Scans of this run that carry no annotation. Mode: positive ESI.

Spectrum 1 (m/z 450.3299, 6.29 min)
m/z,RA (%)
434.3311,10
433.3214,30
432.3186,100
414.3079,2
377.2959,6
376.2893,23
358.2785,3
324.3161,8
280.2868,4
182.0390,10
165.0105,5
164.0269,7
153.0100,2
146.9978,2
136.9771,3
134.9986,3
126.0066,9
119.9970,3
108.9789,4
107.9939,3
96.9773,2

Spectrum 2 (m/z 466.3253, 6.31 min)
m/z,RA (%)
466.3250,8
448.3138,5
392.2859,6
313.3194,6
312.3161,24
296.3109,2
295.3080,25
294.3046,100
154.9894,6
98.9569,2
84.0516,2

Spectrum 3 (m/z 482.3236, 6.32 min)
m/z,RA (%)
482.3237,69
480.3045,2
479.2394,5
461.2285,4
424.2988,7
423.3029,31
422.3005,100
420.2863,5
419.3293,7
418.3234,36
407.2744,2
361.3181,2
360.3113,5
359.3024,10
358.3004,41
344.2853,2
294.3058,4
220.1508,6
210.9506,3
206.1350,5
150.0673,6
136.0504,9

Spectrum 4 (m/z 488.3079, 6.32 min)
m/z,RA (%)
488.3060,9
485.3133,2
479.2437,4
461.2276,2
447.2803,14
446.2674,26
445.2645,100
428.2552,4
427.2535,5
365.2916,6
312.3183,3
294.3040,4
194.9838,3
176.9734,38
145.9768,5
136.9077,3
120.9420,5

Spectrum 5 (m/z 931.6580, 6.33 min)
m/z,RA (%)
566.5486,3
532.3707,8
510.3889,6
468.3398,10
467.3292,28
466.3246,100
449.3184,4
448.3144,15
425.2956,3
423.2823,3
392.2867,6
313.3181,3
312.3174,20
295.3096,8
294.3045,19
198.0364,2
184.0541,3
154.9897,6
104.0805,4

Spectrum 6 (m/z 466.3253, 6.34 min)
m/z,RA (%)
466.3263,9
448.3146,4
392.2848,6
313.3199,6
312.3162,26
296.3103,3
295.3078,25
294.3044,100
154.9892,6
98.9581,2

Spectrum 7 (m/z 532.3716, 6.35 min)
m/z,RA (%)
532.3715,15
475.3018,4
474.3001,25
473.2967,100
146.9598,5
104.0807,21
86.0679,3

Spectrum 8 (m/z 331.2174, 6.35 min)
m/z,RA (%)
211.1310,29
197.1151,28
185.1139,25
183.0987,34
175.0921,63
173.1130,33
171.0965,34
169.0804,43
161.0755,63
159.0957,59
159.0605,22
157.0803,39
147.0950,33
145.0795,90
143.0631,63
133.0784,66
131.0625,100
121.0772,24
119.0611,47
107.0593,31
105.0435,50
91.0274,21

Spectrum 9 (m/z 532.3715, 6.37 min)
m/z,RA (%)
532.3716,14
475.3025,4
474.2999,25
473.2967,100
146.9601,6
104.0807,23
86.0678,4

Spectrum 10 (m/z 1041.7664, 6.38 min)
m/z,RA (%)
1041.7689,14
1039.7576,2
1039.2582,3
784.0659,2
534.3766,5
533.3754,30
532.3716,100
530.3572,3
529.8623,3
529.3625,5
524.4017,4
511.3950,3
510.3905,11
474.2985,9
473.2968,39
105.0837,2
104.0809,31
86.0674,2

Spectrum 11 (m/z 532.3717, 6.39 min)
m/z,RA (%)
532.3729,12
475.3028,4
474.3005,25
473.2965,100
471.2798,3
146.9601,7
104.0805,22
86.0677,4

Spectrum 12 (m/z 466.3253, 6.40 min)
m/z,RA (%)
466.3256,8
449.3192,2
448.3152,4
393.2892,3
392.2860,6
391.2408,5
325.1498,3
313.3177,3
312.3159,21
295.3084,26
294.3043,100
251.1129,6
233.1021,4
154.9894,5
147.0966,3
84.0522,3

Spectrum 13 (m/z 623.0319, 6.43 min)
m/z,RA (%)
623.0317,100
558.0147,25
541.0075,9
540.0043,80
477.9857,31
475.9892,17
457.9778,5
455.9826,15
415.9668,12
413.9711,10
393.9644,16
351.9519,7
331.9448,8
290.9141,4
289.9316,4

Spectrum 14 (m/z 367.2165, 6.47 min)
m/z,RA (%)
367.2162,100
324.1917,10
323.1887,4
307.1924,10
171.0971,3
163.0921,3
159.0965,4
157.0800,3
147.0949,3
145.0788,4
135.0931,2
133.0780,7
131.0622,3
121.0770,5
119.0610,5
109.0384,5
107.0596,5
105.0429,5
95.0579,3
95.0218,4
93.0427,4
81.0407,4

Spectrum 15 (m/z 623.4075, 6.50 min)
m/z,RA (%)
558.0159,33
541.0081,11
540.0044,100
478.9819,5
477.9865,40
475.9907,24
457.9794,5
455.9829,17
415.9660,13
413.9719,13
395.9579,5
393.9648,19
351.9519,7
341.2005,11
331.9448,10
327.2195,5
326.2072,5
325.2044,31
324.1913,15
323.1885,71
289.9312,5

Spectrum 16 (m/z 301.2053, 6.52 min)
m/z,RA (%)
301.2053,29
189.1092,41
175.0928,100
173.1130,24
173.0768,26
171.0968,28
163.0915,34
161.0754,22
159.0961,40
157.0806,32
149.0741,27
147.0948,29
145.0787,52
143.0631,28
133.0777,45
131.0620,34
121.0769,31
119.0612,46
107.0594,51
105.0436,40
95.0579,23
93.0419,31

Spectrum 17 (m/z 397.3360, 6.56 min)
m/z,RA (%)
379.3279,6
361.3180,3
355.1829,2
334.3066,5
333.3159,4
189.0881,3
147.0951,2
141.0404,5
135.0946,3
116.0644,5
115.0612,100
113.0461,5
107.0603,3
98.0321,3
97.0469,3
95.0586,3
70.0333,14

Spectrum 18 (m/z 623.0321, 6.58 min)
m/z,RA (%)
623.0319,100
558.0145,25
541.0070,9
540.0045,82
478.9831,4
477.9852,32
475.9894,17
457.9783,5
455.9828,14
415.9663,10
413.9718,10
393.9641,16
353.9475,5
351.9510,6
331.9439,8
325.2021,5
323.1877,5
289.9324,4
184.0549,16

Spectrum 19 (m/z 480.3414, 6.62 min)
m/z,RA (%)
480.3411,9
462.3273,3
406.3029,4
327.3352,4
326.3326,16
309.3243,24
308.3207,100
173.0012,3
154.9893,6
98.9573,5
98.0697,5

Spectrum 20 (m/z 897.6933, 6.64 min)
m/z,RA (%)
472.3271,3
471.3257,15
451.3517,11
450.3512,41
428.3677,4
395.3094,5
393.2812,2
392.2795,16
391.2755,61
319.3028,3
318.2986,25
317.2949,100
299.2831,5
247.0671,2
169.1754,3
155.1570,2
133.0274,3
127.1247,2
113.1070,3
93.0269,28
85.0721,3
75.0135,6

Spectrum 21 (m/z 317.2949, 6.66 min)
m/z,RA (%)
301.2069,85
197.1148,57
189.1096,49
175.0922,64
171.0976,50
169.0816,51
161.0757,62
159.0959,78
157.0801,58
149.0741,52
147.0950,47
147.0596,50
145.0792,94
143.0630,76
135.0940,57
135.0576,53
133.0785,100
131.0617,86
121.0768,57
119.0604,83
107.0602,61
105.0432,100

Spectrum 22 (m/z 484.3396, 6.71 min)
m/z,RA (%)
484.3393,100
481.8315,1
481.3319,1
458.2939,1
441.2847,1
440.2823,3
412.2982,1
411.2995,3
410.2987,11
409.2919,17
362.3232,1
361.3183,8
360.3159,33
338.3321,2
276.2183,1
220.1521,2
206.1353,2
178.1013,1
150.0675,3
146.9867,13
145.9786,1
136.0502,4

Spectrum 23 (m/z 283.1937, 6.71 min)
m/z,RA (%)
283.1939,85
227.1646,25
189.1091,24
175.0928,100
173.1131,27
173.0764,31
171.0975,29
161.0758,23
159.0966,31
159.0596,25
157.0798,30
149.0745,26
147.0947,30
145.0792,45
143.0633,28
133.0785,29
131.0623,26
121.0767,23
119.0609,46
107.0597,64
105.0436,36
93.0421,24

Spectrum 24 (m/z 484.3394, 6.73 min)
m/z,RA (%)
484.3396,100
458.2913,1
441.2851,1
440.2814,3
412.2997,1
411.2986,3
410.2978,12
409.2926,19
362.3228,1
361.3186,9
360.3158,34
338.3337,2
290.2327,1
248.1852,1
234.1674,1
220.1514,2
206.1351,2
178.1008,1
150.0680,3
146.9868,15
145.9789,1
136.0504,4

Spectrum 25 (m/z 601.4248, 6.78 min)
m/z,RA (%)
601.4247,9
302.2101,22
301.2052,100
284.1975,11
283.1939,60
265.1818,5
255.1955,6
217.1428,5
189.1095,27
177.1083,16
176.0960,7
175.0923,51
163.0915,13
161.1124,5
161.0763,7
159.0969,6
149.0745,14
147.0947,5
135.0574,9
121.0772,10
119.0606,5
107.0595,11

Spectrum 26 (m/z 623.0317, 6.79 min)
m/z,RA (%)
623.0318,100
558.0146,29
541.0074,9
540.0045,87
478.9832,4
477.9861,35
475.9908,20
457.9800,6
455.9834,16
415.9659,11
413.9705,13
393.9633,17
351.9517,7
331.9451,10
325.2021,5
324.1924,4
323.1886,18
289.9306,6

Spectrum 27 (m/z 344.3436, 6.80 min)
m/z,RA (%)
344.3427,95
285.2097,18
283.1916,16
215.1272,14
175.0935,25
171.0964,16
161.0755,15
159.0967,13
157.0796,16
149.0747,18
147.0957,13
145.0789,28
143.0639,18
135.0584,14
133.0786,17
131.0619,19
121.0777,13
119.0604,21
107.0594,20
105.0433,17
95.0574,14
74.0296,100

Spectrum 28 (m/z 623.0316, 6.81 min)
m/z,RA (%)
623.0318,100
558.0162,24
541.0070,10
540.0048,86
478.9814,4
477.9858,30
475.9898,18
457.9799,4
455.9831,16
415.9657,12
413.9717,13
393.9643,19
351.9513,7
331.9445,10
289.9326,4
269.9253,4

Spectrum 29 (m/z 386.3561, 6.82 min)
m/z,RA (%)
386.3586,3
342.3535,3
341.3520,18
341.1745,2
340.3493,100
325.2032,3
322.3020,2
309.3232,4
308.3221,23
295.3083,7
294.3051,30
98.0694,8
84.0516,8

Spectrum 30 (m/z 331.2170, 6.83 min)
m/z,RA (%)
281.1782,45
271.1924,36
253.1816,100
225.1488,31
211.1318,34
205.1061,39
197.1152,62
183.0985,45
175.0930,32
173.0764,28
171.0964,40
169.0813,38
161.0755,31
159.0958,48
157.0800,45
147.0945,28
145.0792,49
133.0779,32
131.0618,32
119.0609,37
107.0593,35
105.0433,36

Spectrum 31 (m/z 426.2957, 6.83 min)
m/z,RA (%)
426.2950,100
424.2289,2
411.2782,3
370.2942,2
369.2906,5
363.3014,5
362.2964,16
346.2989,7
267.2558,2
239.1660,2
208.1147,2
157.0813,2
152.0474,2
147.0938,2
144.0796,4
139.0390,4
138.0306,6
131.0628,2
130.0049,2
123.0398,2
86.0020,2
85.0000,26

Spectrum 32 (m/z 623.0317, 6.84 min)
m/z,RA (%)
623.0324,100
558.0150,24
541.0062,8
540.0038,81
477.9862,31
475.9909,19
457.9806,5
455.9830,15
415.9670,10
413.9720,9
393.9644,16
351.9516,6
331.9451,8
289.9308,5

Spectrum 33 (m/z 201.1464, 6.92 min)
m/z,RA (%)
186.1196,14
161.1126,14
160.1040,21
159.0955,69
158.0880,20
157.0804,20
147.0937,33
145.0783,100
144.0705,26
143.0635,20
133.0770,42
131.0612,45
130.0539,23
129.0475,15
128.0394,15
119.0612,39
117.0438,24
115.0287,19
107.0573,12
105.0433,61
93.0429,20
91.0268,22

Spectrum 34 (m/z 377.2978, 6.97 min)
m/z,RA (%)
377.2964,52
359.2841,7
331.2908,3
321.2324,22
303.2218,3
255.1952,3
180.1277,14
179.1241,100
171.0952,4
161.1111,2
149.1114,4
145.0792,3
135.0943,3
133.0746,3
123.0561,25
121.0766,2
119.0610,3
109.0375,4
107.0587,3
105.0439,4
95.0560,3
81.0409,3

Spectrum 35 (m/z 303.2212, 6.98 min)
m/z,RA (%)
227.1647,47
175.0930,100
173.1137,40
171.0972,47
163.0917,48
159.0964,74
157.0802,55
149.0744,38
147.0954,46
145.0791,83
143.0629,34
135.0942,40
133.0776,83
131.0624,45
123.0928,51
121.0768,57
119.0610,72
107.0595,69
105.0432,51
95.0576,38
93.0421,67
91.0257,36

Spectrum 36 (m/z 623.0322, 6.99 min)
m/z,RA (%)
623.0320,100
558.0160,27
541.0059,11
540.0042,87
478.9868,4
477.9854,31
475.9896,19
457.9812,4
455.9835,17
415.9680,9
413.9715,13
395.9617,4
393.9644,17
373.9583,4
353.9468,4
351.9509,7
331.9447,10
290.9179,4
289.9324,7

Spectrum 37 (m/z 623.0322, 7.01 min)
m/z,RA (%)
623.0325,100
558.0142,26
541.0052,8
540.0042,80
478.9881,4
477.9855,31
475.9902,15
457.9799,5
455.9825,14
415.9663,10
413.9705,11
393.9636,14
353.9478,4
351.9515,5
331.9453,7
289.9310,5
184.0546,4

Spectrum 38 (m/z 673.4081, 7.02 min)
m/z,RA (%)
673.4087,100
671.3954,45
670.3801,7
373.1911,18
372.1774,5
371.1761,21
359.2059,7
359.1774,6
358.1990,19
357.1956,86
356.1831,11
355.1785,45
354.1726,7
353.1660,5
343.1788,9
341.1990,12
340.1883,7
339.1847,31
338.1767,8
327.1869,5
232.1279,5
184.0550,5

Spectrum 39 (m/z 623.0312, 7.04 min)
m/z,RA (%)
623.0323,100
558.0150,27
541.0106,9
540.0042,80
478.9825,4
477.9852,29
475.9898,15
457.9802,6
455.9823,15
415.9666,10
413.9720,12
393.9645,16
373.9569,4
351.9511,5
331.9441,8
289.9323,5

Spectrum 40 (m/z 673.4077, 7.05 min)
m/z,RA (%)
673.4079,100
671.3939,45
670.3824,8
373.1896,21
372.1798,5
371.1748,20
359.2107,8
359.1768,5
358.1986,8
357.1967,32
356.1845,14
355.1792,37
354.1703,6
353.1638,5
343.1778,4
341.1998,14
340.1873,5
339.1845,23
327.1856,6
243.1220,4
184.0548,8
163.0523,4

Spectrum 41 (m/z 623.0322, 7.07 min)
m/z,RA (%)
623.0321,100
558.0155,24
541.0073,10
540.0042,82
477.9850,30
475.9891,16
457.9792,5
455.9839,15
415.9672,11
413.9718,10
393.9637,17
351.9518,6
331.9448,8
289.9329,5

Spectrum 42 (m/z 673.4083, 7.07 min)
m/z,RA (%)
673.4071,100
671.3932,49
670.3862,9
374.1956,4
373.1902,20
372.1797,7
371.1744,32
359.2090,7
358.1976,9
357.1940,40
356.1836,15
355.1801,43
354.1718,8
353.1636,6
343.2108,4
343.1832,7
341.1981,11
340.1930,7
339.1843,28
338.1759,6
327.1830,4
325.2019,5

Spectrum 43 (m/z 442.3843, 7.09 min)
m/z,RA (%)
442.3840,100
385.3112,2
384.3131,6
383.3094,17
281.2700,4
264.2540,2
145.0812,2
144.0792,12
123.0927,2
86.0021,4
84.9999,71

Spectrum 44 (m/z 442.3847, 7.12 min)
m/z,RA (%)
442.3839,100
384.3071,5
383.3094,14
350.0305,4
299.2804,3
281.2738,2
264.2562,4
252.0546,2
187.0942,2
184.0565,2
157.0859,2
149.1116,2
147.0938,2
145.0788,2
144.0798,10
144.0568,2
126.0104,2
109.0735,2
107.0631,2
86.0033,4
84.9995,71
83.0562,2

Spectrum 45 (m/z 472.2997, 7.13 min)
m/z,RA (%)
472.2997,100
414.2821,2
413.2795,18
412.2762,68
375.2440,3
315.2199,4

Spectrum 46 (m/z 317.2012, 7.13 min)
m/z,RA (%)
199.0952,39
185.1140,52
173.1108,54
173.0763,46
171.0962,51
169.0812,50
161.0756,62
159.0954,76
157.0806,68
147.0941,45
145.0778,100
143.0612,69
135.0931,40
135.0568,45
133.0780,96
131.0619,85
121.0766,50
119.0611,94
107.0595,60
105.0432,64
93.0411,41
91.0254,38

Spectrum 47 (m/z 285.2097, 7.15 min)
m/z,RA (%)
285.2096,44
227.1641,74
211.1324,65
199.1307,42
185.1140,67
175.0920,69
173.1128,47
171.0982,83
169.0825,54
163.0915,43
159.0965,84
157.0803,100
147.0940,46
145.0789,99
143.0632,59
133.0780,66
131.0628,66
121.0779,55
119.0621,64
107.0597,59
105.0433,68
93.0417,54

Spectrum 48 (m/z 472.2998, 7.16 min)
m/z,RA (%)
472.2993,100
470.4441,2
470.3431,2
470.3021,2
469.2863,3
451.2489,2
426.3858,2
414.2837,4
413.2799,18
412.2760,74
375.2394,2
369.3451,3
369.1949,3
368.3450,4
357.1640,2
329.3163,2
315.2196,5
312.2866,2
311.2872,2
196.1036,2
145.0787,2
104.0802,1

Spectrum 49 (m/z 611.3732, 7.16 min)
m/z,RA (%)
611.3726,15
593.3591,15
575.3525,10
315.1852,16
298.1777,20
297.1744,100
279.1607,19
269.1781,22
251.1649,14
241.1076,12
201.0725,24
189.0718,14
177.0720,10
175.1283,10
175.0556,9
163.0552,28
159.0956,9
147.0951,10
145.0799,12
135.0946,11
119.0610,11
107.0596,10

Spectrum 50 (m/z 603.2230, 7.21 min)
m/z,RA (%)
603.2234,100
548.2050,4
545.2120,5
544.2072,16
543.2027,12
530.1834,4
529.1877,12
528.2088,38
527.2051,71
526.1973,10
525.1926,5
520.2061,7
516.2151,4
501.2202,6
500.2136,32
499.2088,66
498.2017,59
497.1931,6
484.1862,4
483.2146,9
482.2068,8
471.2133,5

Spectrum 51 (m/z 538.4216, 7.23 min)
m/z,RA (%)
538.4211,77
185.0587,6
184.0545,74
166.0435,3
124.9756,21
105.0834,8
104.0806,100
86.0682,9

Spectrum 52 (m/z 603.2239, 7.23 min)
m/z,RA (%)
603.2238,100
601.3797,10
548.2066,5
545.2123,8
544.2125,11
543.2004,13
530.2244,8
529.2186,23
528.2089,28
527.2045,73
526.1962,7
520.2059,8
516.2165,5
501.2219,16
500.2183,35
499.2085,70
498.2012,61
488.2184,5
484.2150,8
483.2133,6
482.2065,7
472.2197,6

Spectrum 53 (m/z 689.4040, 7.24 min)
m/z,RA (%)
689.4021,69
687.3858,74
686.3864,13
389.1880,19
387.1703,29
375.2077,13
373.1919,42
372.1818,14
371.1747,52
369.1606,13
359.2125,18
357.1951,43
356.1830,23
355.1801,100
353.1652,13
343.2174,14
343.1804,23
341.1996,26
340.1906,17
339.1838,33
325.1312,16
271.1189,13

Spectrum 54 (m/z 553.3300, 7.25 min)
m/z,RA (%)
553.3297,64
319.1950,43
263.1304,28
237.1495,24
225.1479,28
223.1323,23
211.1317,100
209.1127,24
197.1144,38
196.1066,43
195.0987,27
183.0977,29
173.1128,22
171.0961,45
169.0814,30
157.0803,40
155.0641,21
145.0785,23
133.0774,34
121.0768,31
121.0406,26
119.0603,23

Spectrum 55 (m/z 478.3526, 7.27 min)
m/z,RA (%)
476.4050,6
476.3758,5
359.1734,4
355.3333,4
354.3312,7
205.1090,6
203.1250,5
203.0883,5
186.0415,9
185.0485,15
184.0453,100
177.0670,4
175.0903,6
166.0322,7
165.0726,19
149.0742,4
149.0026,6
123.0927,12
121.0401,4
95.0583,4
85.0735,5
81.0399,7

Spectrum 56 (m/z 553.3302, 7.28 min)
m/z,RA (%)
553.3325,76
319.1954,42
235.1322,32
225.1490,39
223.1303,50
221.1149,34
212.1361,32
211.1322,100
208.1074,34
197.1153,58
196.1042,40
195.0984,33
181.0822,36
171.0973,47
169.0809,36
157.0803,43
155.0641,38
145.0792,31
143.0621,40
133.0781,54
121.0765,46
119.0613,33

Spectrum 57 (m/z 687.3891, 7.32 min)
m/z,RA (%)
687.3921,75
685.3763,74
373.1911,33
372.1802,17
371.1756,70
357.1956,30
356.1837,27
355.1791,100
354.1699,12
353.1641,19
344.1840,17
343.1783,67
341.1995,12
339.1830,40
339.1466,19
337.1715,11
327.1822,13
326.1367,22
325.1323,91
315.1838,25
311.1520,17
297.1757,11

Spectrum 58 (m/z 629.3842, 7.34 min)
m/z,RA (%)
325.2024,21
316.1877,13
315.1852,38
298.1762,15
297.1740,57
279.1622,16
269.1797,14
251.1647,26
223.1342,12
217.1069,14
199.0957,14
189.0728,12
177.0726,30
175.0552,21
171.0972,12
164.0579,14
163.0551,100
159.0963,13
151.0910,14
149.0373,13
133.0776,13
107.0597,16

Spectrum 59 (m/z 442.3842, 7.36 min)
m/z,RA (%)
442.3833,50
383.3099,8
264.2534,2
158.0958,4
147.0944,3
100.0212,9
99.0168,100
95.0575,3

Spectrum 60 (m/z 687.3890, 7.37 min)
m/z,RA (%)
687.3881,97
685.3729,77
387.1698,8
373.1898,36
372.1803,11
371.1746,42
369.1593,11
357.1942,34
356.1861,29
355.1793,100
353.1629,14
343.1789,24
341.1971,10
340.1845,10
339.1823,31
339.1501,14
338.1720,10
337.1686,12
326.1329,13
325.1308,66
311.1519,23
283.1187,9

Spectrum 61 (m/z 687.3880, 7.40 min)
m/z,RA (%)
687.3886,91
685.3732,64
389.1870,10
387.1747,12
373.1901,26
372.1802,14
371.1745,43
357.1939,34
356.1858,32
355.1797,100
353.1635,20
343.1789,28
341.1991,17
339.1843,18
339.1441,11
327.1837,10
327.1468,10
326.1355,10
325.1316,69
315.1478,10
311.1505,16
188.0264,12

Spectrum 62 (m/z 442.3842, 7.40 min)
m/z,RA (%)
442.3850,41
440.4001,5
440.3099,2
385.1636,2
383.3036,4
350.0367,5
341.1734,4
325.2020,3
264.2531,6
201.0579,2
191.0850,2
184.0558,3
167.0848,2
161.1113,2
158.0961,7
157.0807,3
121.0761,3
100.0209,5
99.0169,100
95.0583,4
93.0424,2
71.0177,4

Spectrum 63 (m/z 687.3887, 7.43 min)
m/z,RA (%)
687.3879,100
685.3735,31
387.1737,4
373.1916,15
372.1819,6
371.1758,29
357.1952,11
356.1847,20
355.1804,82
353.1634,8
343.1798,10
341.2003,8
339.1851,15
339.1491,5
337.1687,5
327.1842,6
327.1459,4
326.1327,5
325.1310,24
315.1454,4
311.1522,7
299.1503,4

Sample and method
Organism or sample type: Sarcophyton glaucum
Mass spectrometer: maXis
Material: soft coral, dried
Setting: marine, 5-30 m depth
Extract: dichloromethane-methanol (1:1)
Method: C18 reverse phase, ESI positive, maXis
Dataset: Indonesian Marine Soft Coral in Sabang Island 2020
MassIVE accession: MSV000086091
